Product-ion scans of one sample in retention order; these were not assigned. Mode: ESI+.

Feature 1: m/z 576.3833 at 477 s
strong (>30%): 576.384
medium (5-30%): 573.494 573.410 351.841 535.388 346.767 502.996 364.250 531.274 377.211 573.315 133.977 415.287 489.363

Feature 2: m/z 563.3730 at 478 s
strong (>30%): 563.379
medium (5-30%): 561.375 236.127 296.342 561.536 404.279 419.255 237.076 285.819 503.336 504.332 560.390 279.890 472.520

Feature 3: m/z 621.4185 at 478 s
strong (>30%): 621.416
medium (5-30%): 409.147 340.353 580.345 619.412 577.317 537.370 193.081 359.219 240.960 481.287 619.501 242.950 285.156

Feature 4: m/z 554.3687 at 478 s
strong (>30%): 554.370
medium (5-30%): 552.336 551.327 430.268 551.638 187.147 474.004 389.179 461.927 133.084 552.291 448.689 235.048 283.036

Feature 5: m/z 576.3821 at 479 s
strong (>30%): 576.384 240.960 168.941 567.954 159.098 529.257 279.740 547.670 242.959 480.300 115.118 471.408 574.309
medium (5-30%): 496.943

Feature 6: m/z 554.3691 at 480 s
strong (>30%): 554.365 495.299
medium (5-30%): 551.630 266.869 281.031 184.894 299.356 552.329 133.098 551.350 225.039 552.049 552.412 273.214

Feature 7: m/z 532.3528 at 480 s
strong (>30%): 495.299
medium (5-30%): 532.351 361.193 249.068 306.125 271.008 122.063 377.257 530.393 363.787 441.359 496.293 226.951 495.244

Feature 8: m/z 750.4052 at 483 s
strong (>30%): 709.382 711.381 710.382
medium (5-30%): 712.381 693.351 694.358 695.352 653.318
weak (<5%): 713.388 655.312 631.421 331.144 696.350 521.228

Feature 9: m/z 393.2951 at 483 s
strong (>30%): 149.022
medium (5-30%): 147.115 151.078 121.027 249.094 237.138 125.134 203.163 288.156 62.066 106.062 167.041 279.152 150.023

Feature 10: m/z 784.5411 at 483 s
strong (>30%): 122.097
medium (5-30%): 495.270 124.088 123.095 607.390 107.074 663.454 551.334 118.087 383.142 685.425 106.065
weak (<5%): 781.513 214.235

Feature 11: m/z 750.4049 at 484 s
strong (>30%): 709.379 711.380 710.385
medium (5-30%): 693.349 712.380 694.355 695.347
weak (<5%): 521.217 653.318 685.432 713.391 654.316 487.179 655.324

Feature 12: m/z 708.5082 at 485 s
strong (>30%): 495.264 551.325 705.522 552.326 496.262 439.195 607.386 663.437 251.119 664.422 608.387 249.160
medium (5-30%): 481.279 164.021

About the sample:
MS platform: maXis
This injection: dose: 10 µM; extract: methanol; run type: standard
Study: NIH Pharmacologically Active Library
